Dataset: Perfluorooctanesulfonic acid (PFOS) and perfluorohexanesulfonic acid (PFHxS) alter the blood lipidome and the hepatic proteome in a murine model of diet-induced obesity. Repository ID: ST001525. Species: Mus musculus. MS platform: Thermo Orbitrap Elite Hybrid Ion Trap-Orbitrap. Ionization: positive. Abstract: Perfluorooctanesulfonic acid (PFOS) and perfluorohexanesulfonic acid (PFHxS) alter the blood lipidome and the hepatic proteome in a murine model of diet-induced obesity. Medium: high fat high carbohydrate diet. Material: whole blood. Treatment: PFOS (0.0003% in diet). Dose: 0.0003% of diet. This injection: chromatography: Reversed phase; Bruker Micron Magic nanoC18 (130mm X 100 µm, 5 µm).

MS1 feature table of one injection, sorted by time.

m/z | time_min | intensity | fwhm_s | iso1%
365.136 | 22.48 | 9.7e2 | 59 | -
385.154 | 22.48 | 9.1e2 | 71 | -
670.151 | 22.48 | 8.5e2 | 121 | -
389.020 | 22.48 | 8.0e2 | 39 | -
370.122 | 22.48 | 6.9e2 | 31 | -
625.236 | 22.48 | 6.8e2 | 83 | -
426.953 | 22.56 | 1.5e3 | 24 | -
712.432 | 22.56 | 6.2e2 | 13 | -
622.364 | 22.61 | 2.1e3 | 18 | -
590.945 | 22.61 | 1.8e3 | 13 | -
434.046 | 22.61 | 1.1e3 | 68 | -
403.973 | 22.61 | 6.2e2 | 11 | -
787.841 | 22.65 | 4.4e3 | 15 | -
515.891 | 22.65 | 4.0e3 | 13 | -
651.866 | 22.65 | 3.5e3 | 13 | -
645.849 | 22.65 | 3.4e3 | 13 | -
838.838 | 22.65 | 3.4e3 | 13 | -
781.824 | 22.65 | 2.7e3 | 13 | -
452.881 | 22.65 | 2.6e3 | 13 | -
923.815 | 22.65 | 2.5e3 | 15 | -
974.812 | 22.65 | 1.9e3 | 25 | -
726.919 | 22.65 | 1.9e3 | 13 | -
1053.773 | 22.65 | 1.3e3 | 19 | -
605.338 | 22.65 | 1.1e3 | 18 | -
675.923 | 22.65 | 1.1e3 | 26 | -
618.830 | 22.65 | 9.2e2 | 33 | -
461.877 | 22.65 | 8.8e2 | 21 | -
811.897 | 22.65 | 8.3e2 | 34 | -
648.849 | 22.65 | 7.0e2 | 38 | -
512.874 | 22.65 | 6.9e2 | 19 | -
658.827 | 22.65 | 6.7e2 | 25 | -
821.821 | 22.67 | 1.1e3 | 25 | -
431.917 | 22.67 | 7.0e2 | 21 | -
381.022 | 22.71 | 4.6e3 | 20 | 21
648.380 | 22.71 | 3.4e3 | 13 | -
565.283 | 22.71 | 2.7e3 | 13 | -
543.301 | 22.71 | 2.6e3 | 14 | -
631.354 | 22.71 | 1.9e3 | 14 | -
499.275 | 22.71 | 1.7e3 | 10 | -
521.257 | 22.71 | 1.6e3 | 8 | -
403.125 | 22.71 | 1.5e3 | 8 | -
587.327 | 22.71 | 1.3e3 | 14 | -
522.114 | 22.71 | 1.2e3 | 98 | -
609.309 | 22.71 | 1.1e3 | 16 | -
627.320 | 22.71 | 8.3e2 | 24 | -
419.031 | 22.71 | 7.5e2 | 48 | -
657.367 | 22.79 | 6.9e3 | 14 | 27
453.343 | 22.79 | 2.4e3 | 16 | -
653.335 | 22.79 | 1.4e3 | 14 | -
527.069 | 22.79 | 1.4e3 | 16 | -
459.280 | 22.79 | 1.0e3 | 46 | -
503.306 | 22.79 | 1.0e3 | 12 | -
566.888 | 22.89 | 4.4e3 | 19 | -
509.874 | 22.89 | 1.4e3 | 31 | -
523.114 | 22.89 | 7.1e2 | 28 | -
1002.776 | 22.91 | 1.1e3 | 27 | -
435.251 | 22.93 | 1.6e3 | 13 | 45
551.218 | 22.96 | 7.8e2 | 24 | -
443.765 | 22.96 | 7.5e2 | 13 | -
524.133 | 23.01 | 9.2e2 | 23 | -
534.349 | 23.01 | 6.7e2 | 12 | -
787.840 | 23.08 | 5.2e3 | 6 | -
838.838 | 23.08 | 5.1e3 | 6 | -
696.846 | 23.08 | 4.6e3 | 33 | -
651.866 | 23.08 | 4.4e3 | 10 | -
781.824 | 23.08 | 4.1e3 | 6 | -
702.863 | 23.08 | 3.7e3 | 12 | -
923.815 | 23.08 | 3.2e3 | 6 | -
452.881 | 23.08 | 2.9e3 | 9 | 21
917.798 | 23.08 | 2.6e3 | 10 | -
1059.790 | 23.08 | 1.8e3 | 10 | -
1110.787 | 23.08 | 1.6e3 | 46 | -
424.897 | 23.10 | 1.1e3 | 17 | -
719.406 | 23.13 | 5.0e3 | 10 | 36
360.207 | 23.13 | 3.5e3 | 10 | 33
368.720 | 23.13 | 1.8e3 | 11 | -
666.391 | 23.13 | 1.8e3 | 10 | -
653.335 | 23.13 | 1.1e3 | 9 | -
499.275 | 23.13 | 9.2e2 | 17 | -
379.180 | 23.13 | 8.9e2 | 9 | -
594.351 | 23.13 | 7.9e2 | 8 | -
649.364 | 23.13 | 6.9e2 | 9 | -
741.387 | 23.18 | 4.7e3 | 14 | 41
371.198 | 23.18 | 2.1e3 | 8 | -
382.189 | 23.18 | 2.0e3 | 6 | -
587.327 | 23.18 | 2.0e3 | 11 | -
543.301 | 23.18 | 1.8e3 | 10 | -
609.310 | 23.18 | 1.5e3 | 11 | -
565.283 | 23.18 | 1.1e3 | 16 | -
548.328 | 23.18 | 9.2e2 | 16 | -
697.361 | 23.21 | 6.5e2 | 20 | -
736.843 | 23.24 | 3.5e3 | 8 | -
974.812 | 23.24 | 2.5e3 | 10 | -
1008.793 | 23.24 | 2.0e3 | 17 | -
696.437 | 23.32 | 6.1e3 | 13 | 27
356.073 | 23.32 | 4.0e3 | 25 | -
679.411 | 23.32 | 3.3e3 | 13 | -
701.393 | 23.32 | 2.3e3 | 11 | -
457.264 | 23.32 | 2.2e3 | 16 | 37
692.406 | 23.32 | 1.7e3 | 17 | -
479.246 | 23.32 | 1.1e3 | 20 | -
525.288 | 23.32 | 9.3e2 | 16 | -
675.380 | 23.32 | 8.4e2 | 13 | -
547.332 | 23.32 | 8.3e2 | 13 | -
395.167 | 23.32 | 6.6e2 | 16 | -
468.255 | 23.34 | 1.1e3 | 20 | -
465.778 | 23.39 | 1.2e3 | 23 | -
952.948 | 23.39 | 6.8e2 | 7 | -
815.214 | 23.42 | 7.3e3 | 9 | 74
625.176 | 23.42 | 6.2e3 | 13 | 38
479.118 | 23.42 | 1.3e3 | 9 | -
702.863 | 23.44 | 3.4e3 | 23 | -
452.881 | 23.49 | 2.3e3 | 23 | -
365.120 | 23.52 | 2.0e3 | 11 | -
898.064 | 23.52 | 7.0e2 | 9 | -
566.428 | 23.54 | 1.5e3 | 11 | 39
565.283 | 23.56 | 8.0e2 | 15 | -
675.380 | 23.56 | 6.5e2 | 10 | -
560.871 | 23.60 | 4.9e3 | 14 | -
645.849 | 23.60 | 4.0e3 | 21 | -
509.874 | 23.60 | 1.7e3 | 7 | -
424.897 | 23.60 | 1.3e3 | 24 | -
469.106 | 23.60 | 1.1e3 | 10 | -
1104.771 | 23.60 | 9.2e2 | 33 | -
618.830 | 23.60 | 8.8e2 | 17 | -
510.306 | 23.60 | 7.9e2 | 11 | -
543.301 | 23.60 | 7.6e2 | 12 | -
479.277 | 23.63 | 4.9e3 | 18 | 52
780.458 | 23.63 | 4.9e3 | 11 | 46
382.220 | 23.63 | 2.8e3 | 8 | 43
390.733 | 23.63 | 2.5e3 | 10 | 31
393.211 | 23.63 | 2.3e3 | 10 | 36
763.432 | 23.63 | 2.3e3 | 11 | -
490.269 | 23.63 | 2.2e3 | 17 | 51
587.327 | 23.63 | 1.9e3 | 11 | -
785.414 | 23.63 | 1.7e3 | 8 | 32
631.353 | 23.63 | 1.7e3 | 8 | -
404.202 | 23.63 | 1.2e3 | 11 | -
501.260 | 23.63 | 1.1e3 | 17 | -
653.335 | 23.63 | 1.1e3 | 17 | -
609.309 | 23.63 | 9.9e2 | 11 | -
401.193 | 23.63 | 9.8e2 | 10 | -
487.791 | 23.65 | 3.5e3 | 17 | 43
498.782 | 23.65 | 1.2e3 | 12 | -
401.724 | 23.65 | 1.0e3 | 11 | -
648.380 | 23.65 | 8.2e2 | 10 | -
496.304 | 23.65 | 8.0e2 | 17 | -
710.417 | 23.65 | 6.3e2 | 6 | -
787.841 | 23.67 | 5.3e3 | 20 | -
838.838 | 23.67 | 4.1e3 | 14 | -
923.816 | 23.67 | 2.8e3 | 6 | -
917.799 | 23.67 | 2.4e3 | 7 | -
968.796 | 23.67 | 2.0e3 | 24 | -
600.869 | 23.67 | 1.8e3 | 14 | -
1053.773 | 23.67 | 1.8e3 | 18 | -
685.846 | 23.67 | 1.7e3 | 11 | -
709.825 | 23.67 | 1.2e3 | 20 | -
724.831 | 23.67 | 7.9e2 | 14 | -
537.859 | 23.67 | 7.8e2 | 10 | -
736.433 | 23.70 | 1.2e3 | 13 | -
569.314 | 23.70 | 6.1e2 | 7 | -
723.437 | 23.72 | 1.3e3 | 10 | 48
740.464 | 23.75 | 2.8e3 | 9 | 33
745.419 | 23.75 | 8.9e2 | 7 | -
547.332 | 23.75 | 7.5e2 | 9 | -
387.199 | 23.75 | 7.0e2 | 10 | -
370.736 | 23.77 | 9.1e2 | 9 | -
498.251 | 23.79 | 7.1e2 | 18 | -
690.160 | 23.79 | 6.1e2 | 10 | -
592.354 | 23.82 | 1.1e3 | 12 | -
575.327 | 23.82 | 8.2e2 | 7 | -
361.220 | 23.82 | 6.9e2 | 31 | -
437.236 | 23.87 | 6.1e2 | 10 | -
566.072 | 23.87 | 6.1e2 | 29 | -
787.840 | 23.89 | 4.8e3 | 6 | -
781.824 | 23.89 | 3.0e3 | 10 | -
736.843 | 23.89 | 3.0e3 | 6 | -
923.816 | 23.89 | 2.8e3 | 10 | -
832.821 | 23.89 | 2.7e3 | 14 | -
917.798 | 23.89 | 2.1e3 | 11 | -
974.813 | 23.89 | 1.9e3 | 11 | -
1059.790 | 23.89 | 1.8e3 | 25 | -
1110.787 | 23.89 | 1.3e3 | 19 | -
685.846 | 23.89 | 1.2e3 | 24 | -
866.800 | 23.89 | 8.9e2 | 10 | -
754.805 | 23.89 | 8.5e2 | 18 | -
1246.763 | 23.89 | 8.3e2 | 19 | -
452.870 | 23.92 | 2.4e3 | 11 | -
389.251 | 23.92 | 7.2e2 | 29 | -
725.164 | 23.92 | 7.1e2 | 63 | -
532.820 | 23.92 | 6.3e2 | 11 | -
741.195 | 23.94 | 5.6e3 | 7 | -
1037.270 | 23.94 | 5.2e3 | 13 | -
512.282 | 23.94 | 3.0e3 | 18 | 58
464.894 | 23.94 | 1.3e3 | 15 | -
744.193 | 23.94 | 9.8e2 | 18 | -
523.774 | 23.94 | 9.7e2 | 7 | -
520.264 | 23.94 | 9.4e2 | 15 | 61
595.137 | 23.94 | 7.8e2 | 16 | -
383.168 | 23.98 | 6.1e2 | 45 | -
509.804 | 24.00 | 6.4e3 | 16 | 41
633.142 | 24.00 | 6.3e3 | 13 | 31
412.746 | 24.00 | 3.8e3 | 10 | 51
824.485 | 24.00 | 2.9e3 | 8 | -
404.233 | 24.00 | 2.6e3 | 12 | 39
415.224 | 24.00 | 2.2e3 | 10 | -
587.327 | 24.00 | 1.2e3 | 12 | -
426.215 | 24.00 | 1.1e3 | 15 | -
631.354 | 24.00 | 1.1e3 | 10 | -
423.206 | 24.00 | 9.8e2 | 12 | -
675.380 | 24.00 | 9.6e2 | 12 | -
423.737 | 24.00 | 6.8e2 | 12 | -
832.241 | 24.00 | 6.7e2 | 26 | 82
611.161 | 24.08 | 3.8e3 | 13 | 29
472.114 | 24.08 | 2.6e3 | 13 | -
523.272 | 24.08 | 2.2e3 | 16 | -
520.795 | 24.08 | 2.0e3 | 16 | 61
518.317 | 24.08 | 1.3e3 | 21 | 88
670.151 | 24.08 | 7.5e2 | 36 | -
402.982 | 24.08 | 6.9e2 | 49 | -
816.215 | 24.11 | 2.0e3 | 13 | -
454.867 | 24.11 | 1.7e3 | 22 | -
784.490 | 24.11 | 1.4e3 | 8 | -
431.891 | 24.11 | 9.4e2 | 32 | -
483.133 | 24.11 | 6.6e2 | 35 | -
598.130 | 24.11 | 6.5e2 | 18 | -
452.881 | 24.16 | 2.7e3 | 8 | -
736.843 | 24.16 | 2.4e3 | 10 | -
365.157 | 24.16 | 6.8e2 | 41 | -
374.102 | 24.19 | 7.6e2 | 29 | -
567.801 | 24.19 | 6.8e2 | 17 | -
554.332 | 24.21 | 1.9e3 | 17 | -
562.343 | 24.21 | 1.2e3 | 18 | -
556.810 | 24.25 | 1.0e3 | 13 | -
534.295 | 24.29 | 4.9e3 | 17 | 53
545.286 | 24.29 | 3.3e3 | 14 | 54
542.808 | 24.29 | 2.8e3 | 17 | 63
542.277 | 24.29 | 1.6e3 | 17 | 60
636.380 | 24.29 | 1.0e3 | 10 | -
524.133 | 24.29 | 6.6e2 | 26 | -
869.495 | 24.29 | 6.6e2 | 12 | -
540.330 | 24.33 | 2.2e3 | 18 | 57
524.808 | 24.37 | 7.3e2 | 12 | -
434.759 | 24.40 | 2.9e3 | 11 | 36
426.246 | 24.40 | 2.7e3 | 8 | 45
437.237 | 24.40 | 1.4e3 | 9 | 46
445.751 | 24.40 | 9.7e2 | 11 | -
387.199 | 24.40 | 8.9e2 | 15 | -
631.353 | 24.40 | 7.9e2 | 15 | -
434.882 | 24.44 | 2.8e3 | 12 | -
448.228 | 24.44 | 1.0e3 | 11 | 62
469.105 | 24.47 | 1.0e3 | 23 | -
433.889 | 24.47 | 8.4e2 | 18 | -
586.303 | 24.52 | 1.0e3 | 12 | -
414.762 | 24.52 | 8.0e2 | 12 | -
850.251 | 24.55 | 1.1e3 | 11 | -
851.252 | 24.55 | 1.0e3 | 11 | -
1037.271 | 24.55 | 1.0e3 | 15 | 95
433.065 | 24.58 | 7.7e2 | 60 | -
564.821 | 24.62 | 4.3e3 | 16 | 46
564.290 | 24.62 | 1.6e3 | 18 | 84
913.522 | 24.62 | 7.4e2 | 46 | -
567.299 | 24.64 | 3.9e3 | 16 | 57
957.547 | 24.64 | 6.0e2 | 56 | -
562.343 | 24.67 | 3.3e3 | 22 | 60
566.072 | 24.73 | 6.3e2 | 49 | -
448.259 | 24.75 | 2.8e3 | 10 | -
456.773 | 24.75 | 2.6e3 | 10 | 48
459.250 | 24.75 | 1.2e3 | 10 | -
608.818 | 24.75 | 6.8e2 | 15 | -
719.406 | 24.75 | 6.5e2 | 23 | -
675.380 | 24.77 | 7.7e2 | 44 | -
598.129 | 24.77 | 6.7e2 | 104 | -
379.916 | 24.85 | 1.3e3 | 18 | -
424.897 | 24.85 | 1.1e3 | 17 | -
589.312 | 24.90 | 4.9e3 | 17 | 56
436.775 | 24.90 | 9.9e2 | 11 | -
586.834 | 24.95 | 5.9e3 | 17 | 56
584.356 | 24.95 | 5.2e3 | 17 | 58
586.303 | 24.95 | 1.9e3 | 18 | 79
466.140 | 24.95 | 1.1e3 | 17 | -
1001.574 | 24.95 | 6.4e2 | 25 | -
369.188 | 24.97 | 1.2e3 | 20 | -
688.199 | 24.97 | 6.0e2 | 28 | -
815.214 | 25.03 | 3.7e3 | 7 | 67
651.009 | 25.07 | 7.8e2 | 25 | 93
621.374 | 25.07 | 6.1e2 | 16 | -
478.785 | 25.11 | 2.0e3 | 10 | 49
470.272 | 25.11 | 1.8e3 | 10 | 42
481.263 | 25.11 | 9.8e2 | 10 | -
471.089 | 25.11 | 8.3e2 | 11 | -
608.316 | 25.15 | 2.6e3 | 14 | 61
670.351 | 25.15 | 8.0e2 | 28 | -
608.847 | 25.19 | 6.8e3 | 14 | 65
611.325 | 25.19 | 5.3e3 | 13 | 52
619.666 | 25.19 | 7.0e2 | 32 | -
630.831 | 25.19 | 6.8e2 | 13 | -
606.370 | 25.24 | 5.0e3 | 17 | 63
458.788 | 25.24 | 1.5e3 | 8 | -
433.888 | 25.24 | 8.1e2 | 29 | -
450.275 | 25.26 | 1.1e3 | 12 | 44
374.102 | 25.29 | 9.0e2 | 29 | -
619.332 | 25.29 | 7.7e2 | 33 | -
652.343 | 25.31 | 7.3e2 | 11 | -
651.399 | 25.35 | 7.1e2 | 10 | -
630.329 | 25.39 | 2.3e3 | 14 | -
633.338 | 25.43 | 4.6e3 | 18 | 60
492.286 | 25.43 | 7.7e2 | 8 | -
628.383 | 25.45 | 5.8e3 | 18 | 66
1072.307 | 25.45 | 2.6e3 | 16 | -
485.113 | 25.45 | 2.2e3 | 9 | -
449.096 | 25.45 | 1.1e3 | 20 | -
413.091 | 25.45 | 1.0e3 | 24 | -
725.164 | 25.45 | 9.6e2 | 28 | -
520.990 | 25.51 | 1.0e3 | 19 | -
362.051 | 25.54 | 1.9e3 | 13 | -
362.028 | 25.54 | 1.4e3 | 16 | -
652.874 | 25.66 | 6.0e3 | 17 | 78
655.351 | 25.66 | 3.5e3 | 16 | 69
650.396 | 25.71 | 7.1e3 | 16 | 60
652.343 | 25.71 | 1.7e3 | 13 | 73
422.582 | 25.71 | 1.1e3 | 10 | 89
437.236 | 25.71 | 7.8e2 | 15 | -
525.289 | 25.71 | 7.3e2 | 17 | -
369.152 | 25.74 | 7.9e2 | 19 | -
522.812 | 25.74 | 7.7e2 | 13 | -
452.601 | 25.77 | 7.7e2 | 11 | -
694.422 | 25.80 | 2.0e3 | 11 | -
502.815 | 25.82 | 1.2e3 | 9 | -
399.005 | 25.82 | 6.3e2 | 7 | -
494.301 | 25.86 | 1.6e3 | 9 | 49
374.102 | 25.86 | 7.6e2 | 36 | -
674.886 | 25.90 | 5.6e3 | 14 | 68
356.073 | 25.90 | 4.2e3 | 140 | -
677.364 | 25.90 | 2.5e3 | 12 | 65
674.356 | 25.90 | 1.4e3 | 11 | 71
442.933 | 25.90 | 8.3e2 | 18 | 89
672.409 | 25.92 | 5.3e3 | 12 | 56
437.257 | 25.92 | 2.2e3 | 15 | 66
450.260 | 25.92 | 6.4e2 | 17 | 97
444.585 | 25.95 | 1.4e3 | 12 | -
509.874 | 25.95 | 6.5e2 | 58 | -
917.799 | 25.95 | 6.2e2 | 63 | -
615.179 | 25.97 | 6.8e2 | 47 | -
373.220 | 25.97 | 6.4e2 | 49 | -
559.142 | 26.01 | 1.5e3 | 21 | -
375.235 | 26.01 | 9.5e2 | 26 | -
447.346 | 26.01 | 6.8e2 | 19 | -
681.228 | 26.01 | 6.5e2 | 128 | -
466.943 | 26.03 | 1.4e3 | 18 | 57
700.913 | 26.03 | 7.3e2 | 8 | -
395.168 | 26.08 | 6.3e2 | 96 | -
516.314 | 26.13 | 1.3e3 | 14 | -
524.827 | 26.13 | 1.2e3 | 11 | 48
696.369 | 26.13 | 8.4e2 | 15 | -
688.386 | 26.17 | 4.1e3 | 17 | 75
696.900 | 26.17 | 3.3e3 | 14 | 63
699.377 | 26.17 | 1.8e3 | 11 | 65
457.608 | 26.17 | 1.7e3 | 15 | -
464.936 | 26.17 | 1.0e3 | 12 | 63
458.277 | 26.17 | 9.1e2 | 11 | -
694.422 | 26.19 | 3.3e3 | 15 | 80
451.933 | 26.19 | 3.0e3 | 15 | 69
459.260 | 26.19 | 1.7e3 | 14 | 62
473.915 | 26.19 | 7.2e2 | 10 | -
456.864 | 26.19 | 6.4e2 | 46 | -
374.215 | 26.21 | 7.6e2 | 18 | -
466.587 | 26.21 | 6.9e2 | 17 | -
436.879 | 26.24 | 6.4e2 | 86 | -
644.862 | 26.31 | 6.6e2 | 18 | -
707.922 | 26.39 | 6.4e3 | 16 | 80
466.608 | 26.39 | 3.2e3 | 14 | 85
716.435 | 26.39 | 2.3e3 | 14 | 76
472.283 | 26.39 | 1.8e3 | 14 | 86
473.935 | 26.39 | 1.2e3 | 14 | 103
481.263 | 26.39 | 1.1e3 | 13 | -
479.946 | 26.39 | 1.1e3 | 11 | -
710.399 | 26.43 | 3.1e3 | 14 | 44
538.327 | 26.43 | 1.8e3 | 11 | -
718.912 | 26.43 | 1.7e3 | 15 | 72
721.391 | 26.43 | 9.3e2 | 13 | -
385.147 | 26.43 | 9.1e2 | 13 | -
566.071 | 26.43 | 7.5e2 | 19 | -
546.840 | 26.47 | 1.5e3 | 13 | -
603.681 | 26.47 | 9.4e2 | 32 | -
503.286 | 26.47 | 7.3e2 | 10 | -
751.948 | 26.50 | 1.7e3 | 13 | -
618.022 | 26.53 | 8.6e2 | 32 | -
741.195 | 26.56 | 6.1e3 | 8 | 74
850.251 | 26.56 | 5.5e3 | 10 | 75
448.099 | 26.56 | 1.5e3 | 10 | -
554.176 | 26.56 | 9.2e2 | 23 | -
486.113 | 26.56 | 7.5e2 | 12 | -
524.135 | 26.56 | 6.5e2 | 12 | -
501.614 | 26.56 | 6.3e2 | 12 | -
721.421 | 26.60 | 5.9e3 | 14 | 68
488.611 | 26.60 | 1.6e3 | 36 | -
732.412 | 26.60 | 1.5e3 | 14 | 91
738.448 | 26.60 | 1.4e3 | 14 | 69
541.159 | 26.60 | 7.2e2 | 34 | -
